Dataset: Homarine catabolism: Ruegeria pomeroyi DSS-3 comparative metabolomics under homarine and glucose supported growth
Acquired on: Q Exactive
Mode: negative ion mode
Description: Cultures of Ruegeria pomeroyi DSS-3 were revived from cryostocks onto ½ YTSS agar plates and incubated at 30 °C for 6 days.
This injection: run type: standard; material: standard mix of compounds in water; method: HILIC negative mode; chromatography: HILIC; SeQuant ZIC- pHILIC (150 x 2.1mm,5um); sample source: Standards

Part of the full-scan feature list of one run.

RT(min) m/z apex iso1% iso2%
16.95 115.0137 4.3e4 - -
16.98 80.9639 3.9e5 - -
16.98 111.0552 2.1e5 - -
16.98 141.0295 4.3e4 - -
16.98 203.0568 4.2e4 - -
17.02 147.0302 5.4e4 - -
17.02 117.0446 3.7e4 - -
17.03 156.0558 5.6e4 - -
17.05 105.9347 4.5e4 - -
17.08 165.0184 4.9e4 - -
17.09 61.0262 5.2e4 - -
17.11 119.0603 5.8e4 - -
17.11 229.0839 3.9e4 - -
17.11 61.0088 3.8e4 - -
17.13 214.0804 1.0e5 - -
17.13 118.9409 4.1e4 - -
17.13 95.0602 3.9e4 - -
17.14 122.0348 4.2e5 - -
17.14 121.0508 3.8e5 - -
17.14 66.0085 3.8e5 - -
17.14 76.9901 2.6e5 - -
17.14 186.0778 2.2e5 - -
17.14 108.0191 1.8e5 - -
17.14 98.9478 1.6e5 - -
17.14 93.0082 1.6e5 - -
17.14 146.0714 1.5e5 - -
17.14 187.0619 1.3e5 - -
17.14 72.9918 1.3e5 - -
17.14 202.0728 1.3e5 - -
17.14 161.0460 1.2e5 - -
17.14 84.0191 1.1e5 - -
17.14 61.0360 1.1e5 - -
17.14 216.0886 1.0e5 - -
17.14 108.0385 9.1e4 - -
17.14 201.0775 8.9e4 - -
17.14 98.0347 8.2e4 - -
17.14 158.0463 7.0e4 - -
17.14 184.0621 6.7e4 - -
17.14 132.0192 5.5e4 - -
17.14 159.0303 5.2e4 - -
17.14 211.0732 4.9e4 - -
17.14 168.0405 4.8e4 - -
17.14 135.0665 4.8e4 - -
17.14 99.0551 4.6e4 - -
17.14 158.0714 4.6e4 - -
17.14 191.0190 4.5e4 - -
17.14 162.0299 4.3e4 - -
17.14 135.0189 4.2e4 - -
17.14 237.0891 4.1e4 - -
17.14 246.0996 4.1e4 - -
17.14 215.0684 3.8e4 - -
17.14 203.0569 3.8e4 - -
17.14 158.0350 3.7e4 - -
17.14 164.0651 3.6e4 - -
17.14 217.0724 3.5e4 - -
17.16 117.0181 3.9e5 - -
17.16 161.0922 1.2e5 - -
17.16 61.0167 1.2e5 - -
17.16 201.0726 4.3e4 - -
17.17 71.0126 4.4e4 - -
17.17 142.0401 4.3e4 - -
17.17 61.0133 3.9e4 - -
17.17 157.0861 3.7e4 - -
17.19 151.0615 5.8e4 - -
17.19 200.0573 4.6e4 - -
17.19 126.9039 3.9e4 - -
17.22 131.0353 3.7e5 8 -
17.22 75.0075 3.7e5 - -
17.22 152.0456 1.3e5 - -
17.22 150.0299 1.2e5 - -
17.22 94.0034 1.2e5 - -
17.22 166.0613 1.1e5 - -
17.22 165.0773 9.9e4 - -
17.22 76.9868 9.7e4 - -
17.22 137.0458 7.7e4 - -
17.22 89.0132 6.9e4 - -
17.22 115.0138 6.4e4 - -
17.22 183.0669 6.4e4 - -
17.22 146.0543 6.2e4 - -
17.22 204.0886 5.8e4 - -
17.22 143.0353 5.2e4 - -
17.22 135.0383 4.4e4 - -
17.22 153.0296 4.3e4 - -
17.22 180.0771 4.2e4 - -
17.22 165.0406 4.1e4 - -
17.22 239.1049 3.9e4 - -
17.22 150.9586 3.6e4 - -
17.22 148.0619 3.5e4 - -
17.25 61.0164 8.8e4 - -
17.25 230.1044 4.7e4 - -
17.25 94.0398 3.8e4 - -
17.26 112.0141 5.5e4 - -
17.26 176.0458 5.0e4 - -
17.28 96.9588 3.6e5 - -
17.30 131.0815 1.3e5 - -
17.30 134.9596 7.3e4 - -
17.30 61.0267 4.7e4 - -
17.30 82.9597 4.4e4 - -
17.30 201.0726 4.0e4 - -
17.31 116.0192 4.9e4 - -
